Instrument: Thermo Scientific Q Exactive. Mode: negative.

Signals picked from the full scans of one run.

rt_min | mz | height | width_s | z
8.98 | 83.050 | 3.3e4 | 14 | -
8.99 | 165.019 | 2.0e5 | 14 | -
9.03 | 140.963 | 2.0e5 | 6 | -
9.03 | 205.072 | 1.3e5 | 10 | -
9.04 | 175.061 | 1.2e5 | 63 | -
9.06 | 161.046 | 2.6e5 | 11 | -
9.07 | 191.056 | 8.8e4 | 23 | -
9.07 | 198.954 | 7.5e4 | 36 | -
9.07 | 123.027 | 4.3e4 | 28 | -
9.08 | 189.040 | 7.7e4 | 28 | -
9.09 | 96.976 | 2.1e5 | 23 | -
9.09 | 173.045 | 1.3e5 | 170 | -
9.09 | 297.107 | 5.5e4 | 6 | -
9.09 | 257.114 | 3.0e4 | 6 | -
9.10 | 131.035 | 2.3e5 | 12 | -
9.10 | 98.972 | 2.2e5 | 12 | -
9.10 | 179.038 | 1.6e5 | 15 | -
9.10 | 304.061 | 4.6e4 | 6 | -
9.11 | 156.997 | 4.9e4 | 19 | -
9.12 | 280.957 | 4.9e4 | 34 | -
9.12 | 118.023 | 3.9e4 | 13 | -
9.13 | 340.924 | 3.0e4 | 27 | -
9.14 | 179.038 | 1.6e5 | 3 | -
9.14 | 83.001 | 3.7e4 | 11 | -
9.16 | 141.071 | 2.0e5 | 10 | -
9.16 | 177.040 | 6.6e4 | 17 | -
9.18 | 175.025 | 1.1e5 | 16 | -
9.20 | 238.870 | 4.6e4 | 13 | -
9.20 | 156.895 | 4.0e4 | 13 | -
9.21 | 169.985 | 3.3e5 | 7 | -
9.21 | 166.975 | 2.1e5 | 6 | -
9.21 | 234.872 | 4.2e4 | 13 | -
9.21 | 235.046 | 3.0e4 | 9 | -
9.22 | 448.004 | 6.4e4 | 11 | -
9.23 | 159.894 | 4.2e4 | 13 | -
9.24 | 240.871 | 7.0e4 | 12 | -
9.24 | 162.893 | 6.0e4 | 13 | -
9.24 | 237.871 | 4.3e4 | 13 | -
9.25 | 141.071 | 1.8e5 | 3 | -
9.25 | 427.025 | 9.5e4 | 16 | -
9.25 | 148.906 | 6.2e4 | 4 | -
9.25 | 95.980 | 5.0e4 | 95 | -
9.25 | 160.893 | 5.0e4 | 13 | -
9.25 | 247.057 | 3.6e4 | 4 | -
9.26 | 179.038 | 1.9e5 | 8 | -
9.27 | 232.979 | 2.9e4 | 114 | -
9.29 | 140.963 | 2.0e5 | 7 | -
9.29 | 505.979 | 1.5e5 | 6 | 1
9.29 | 252.988 | 4.9e4 | 5 | -
9.29 | 118.927 | 4.1e4 | 6 | -
9.31 | 141.071 | 1.9e5 | 11 | -
9.31 | 148.906 | 5.9e4 | 3 | -
9.32 | 164.021 | 3.4e4 | 12 | -
9.34 | 179.038 | 1.8e5 | 55 | -
9.34 | 282.958 | 4.7e4 | 4 | -
9.35 | 156.945 | 5.5e4 | 11 | -
9.35 | 217.108 | 3.3e4 | 20 | -
9.36 | 159.939 | 2.7e5 | 8 | -
9.36 | 161.914 | 1.2e5 | 6 | -
9.36 | 236.953 | 9.7e4 | 7 | -
9.36 | 205.035 | 9.6e4 | 5 | -
9.36 | 338.067 | 7.0e4 | 5 | -
9.36 | 260.976 | 6.5e4 | 5 | -
9.36 | 161.936 | 6.4e4 | 9 | -
9.36 | 298.931 | 5.4e4 | 8 | -
9.36 | 83.050 | 3.4e4 | 9 | -
9.36 | 298.004 | 3.0e4 | 4 | -
9.37 | 195.906 | 2.4e5 | 6 | 1
9.37 | 173.009 | 1.7e5 | 7 | -
9.37 | 136.892 | 1.6e5 | 10 | -
9.37 | 293.997 | 1.6e5 | 3 | -
9.37 | 114.934 | 1.6e5 | 11 | -
9.37 | 192.911 | 8.7e4 | 5 | -
9.37 | 142.925 | 5.8e4 | 8 | -
9.37 | 132.924 | 3.6e4 | 9 | -
9.38 | 140.964 | 1.9e5 | 4 | -
9.38 | 216.854 | 1.8e5 | 4 | -
9.38 | 115.921 | 1.6e5 | 9 | -
9.38 | 337.040 | 9.6e4 | 4 | -
9.38 | 118.927 | 9.0e4 | 9 | -
9.38 | 171.911 | 8.4e4 | 8 | -
9.38 | 135.895 | 6.3e4 | 8 | -
9.38 | 217.854 | 4.2e4 | 4 | -
9.38 | 132.900 | 3.1e4 | 8 | -
9.39 | 217.016 | 9.8e4 | 6 | -
9.39 | 174.934 | 7.2e4 | 11 | -
9.39 | 210.992 | 5.6e4 | 11 | -
9.39 | 161.009 | 4.8e4 | 12 | -
9.39 | 272.883 | 4.5e4 | 5 | -
9.40 | 196.976 | 2.6e5 | 14 | -
9.40 | 274.872 | 1.6e5 | 4 | -
9.40 | 191.104 | 1.2e5 | 6 | -
9.40 | 410.564 | 9.8e4 | 5 | 2
9.40 | 156.999 | 8.2e4 | 79 | -
9.40 | 226.830 | 4.5e4 | 9 | -
9.40 | 116.969 | 3.9e4 | 11 | -
9.40 | 523.998 | 3.6e4 | 8 | -
9.41 | 269.910 | 2.7e5 | 4 | -
9.41 | 266.900 | 1.4e5 | 5 | -
9.41 | 174.988 | 8.0e4 | 15 | -
9.41 | 184.955 | 5.8e4 | 6 | -
9.41 | 290.945 | 4.4e4 | 6 | -
9.41 | 496.108 | 3.3e4 | 5 | -
9.42 | 287.921 | 2.8e5 | 6 | 1
9.42 | 284.911 | 1.8e5 | 6 | -
9.42 | 285.973 | 9.9e4 | 10 | -
9.42 | 265.042 | 7.4e4 | 8 | -
9.42 | 270.910 | 3.8e4 | 4 | -
9.42 | 282.953 | 3.7e4 | 9 | -
9.42 | 225.004 | 3.1e4 | 13 | -
9.43 | 296.820 | 3.1e5 | 5 | 1
9.43 | 176.926 | 7.9e4 | 8 | -
9.43 | 219.012 | 5.5e4 | 12 | -
9.43 | 152.986 | 5.3e4 | 16 | -
9.43 | 267.952 | 4.7e4 | 5 | -
9.43 | 630.818 | 3.9e4 | 23 | -
9.44 | 198.893 | 2.4e5 | 10 | -
9.44 | 186.965 | 6.5e4 | 16 | -
9.44 | 285.963 | 5.5e4 | 8 | -
9.44 | 532.841 | 5.5e4 | 34 | -
9.44 | 294.872 | 5.0e4 | 8 | -
9.44 | 180.900 | 3.7e4 | 12 | -
9.44 | 180.883 | 3.0e4 | 8 | -
9.45 | 148.906 | 6.4e4 | 22 | -
9.45 | 294.826 | 3.4e4 | 5 | -
9.46 | 116.983 | 4.1e4 | 16 | -
9.46 | 362.051 | 3.2e4 | 6 | -
9.47 | 179.884 | 1.0e5 | 9 | -
9.47 | 196.806 | 7.9e4 | 10 | -
9.47 | 198.983 | 3.9e4 | 30 | -
9.47 | 138.980 | 3.5e4 | 19 | -
9.47 | 89.991 | 3.2e4 | 13 | -
9.47 | 97.031 | 3.0e4 | 11 | -
9.48 | 296.982 | 2.3e5 | 15 | -
9.48 | 97.974 | 1.1e5 | 21 | -
9.48 | 610.799 | 3.8e4 | 13 | -
9.48 | 196.933 | 3.3e4 | 14 | -
9.49 | 412.882 | 3.4e5 | 18 | -
9.49 | 294.928 | 6.2e4 | 14 | -
9.49 | 282.962 | 5.1e4 | 12 | -
9.49 | 403.998 | 4.3e4 | 6 | -
9.49 | 644.907 | 4.2e4 | 9 | -
9.49 | 546.930 | 3.5e4 | 5 | -
9.50 | 488.877 | 1.4e5 | 12 | -
9.50 | 79.957 | 5.7e4 | 28 | -
9.50 | 586.854 | 5.0e4 | 8 | -
9.50 | 423.161 | 3.7e4 | 5 | -
9.50 | 432.856 | 3.6e4 | 13 | -
9.51 | 425.081 | 6.7e4 | 12 | -
9.51 | 312.172 | 3.7e4 | 39 | -
9.51 | 220.943 | 3.7e4 | 12 | -
9.51 | 300.909 | 3.1e4 | 5 | -
9.52 | 334.880 | 1.6e5 | 23 | -
9.52 | 414.846 | 5.9e4 | 12 | -
9.52 | 202.932 | 5.7e4 | 17 | -
9.52 | 295.986 | 5.6e4 | 17 | -
9.52 | 139.980 | 4.1e4 | 17 | -
9.52 | 387.552 | 3.0e4 | 3 | -
9.53 | 198.918 | 2.7e5 | 21 | -
9.53 | 196.951 | 1.7e5 | 15 | -
9.53 | 140.977 | 1.4e5 | 23 | -
9.53 | 510.859 | 1.1e5 | 20 | -
9.53 | 512.822 | 6.5e4 | 13 | -
9.53 | 176.860 | 5.4e4 | 14 | -
9.53 | 496.863 | 4.9e4 | 11 | -
9.53 | 409.145 | 4.8e4 | 28 | -
9.53 | 289.115 | 4.8e4 | 11 | -
9.53 | 163.025 | 3.4e4 | 17 | -
9.54 | 398.886 | 6.6e4 | 16 | -
9.54 | 292.915 | 6.0e4 | 17 | -
9.54 | 378.887 | 3.8e4 | 42 | -
9.54 | 232.902 | 3.4e4 | 22 | -
9.54 | 179.976 | 3.2e4 | 24 | -
9.55 | 98.956 | 2.0e5 | 17 | -
9.55 | 184.001 | 1.1e5 | 13 | -
9.55 | 194.859 | 9.2e4 | 9 | -
9.55 | 114.020 | 4.6e4 | 21 | -
9.56 | 175.946 | 4.8e4 | 52 | -
9.56 | 97.959 | 3.5e4 | 17 | -
9.56 | 83.001 | 3.3e4 | 5 | -
9.57 | 608.836 | 5.6e4 | 17 | -
9.57 | 458.853 | 4.0e4 | 33 | -
9.58 | 236.903 | 1.0e5 | 44 | -
9.60 | 147.030 | 2.7e5 | 5 | -
9.60 | 156.998 | 9.3e4 | 6 | -
9.60 | 138.971 | 4.8e4 | 61 | -
9.61 | 280.910 | 4.2e4 | 50 | -
9.62 | 194.927 | 1.1e5 | 16 | -
9.64 | 352.890 | 4.1e4 | 23 | -
9.64 | 96.956 | 4.0e4 | 13 | -
9.65 | 372.040 | 1.9e5 | 7 | 2
9.65 | 744.084 | 1.5e5 | 6 | 1
9.66 | 194.860 | 3.2e4 | 14 | -
9.67 | 292.020 | 1.2e5 | 5 | -
9.68 | 113.025 | 1.1e5 | 22 | -
9.68 | 175.025 | 7.8e4 | 6 | -
9.68 | 323.028 | 4.6e4 | 7 | -
9.68 | 114.020 | 3.6e4 | 3 | -
9.69 | 582.037 | 1.7e5 | 6 | 1
9.69 | 290.515 | 3.3e4 | 7 | -
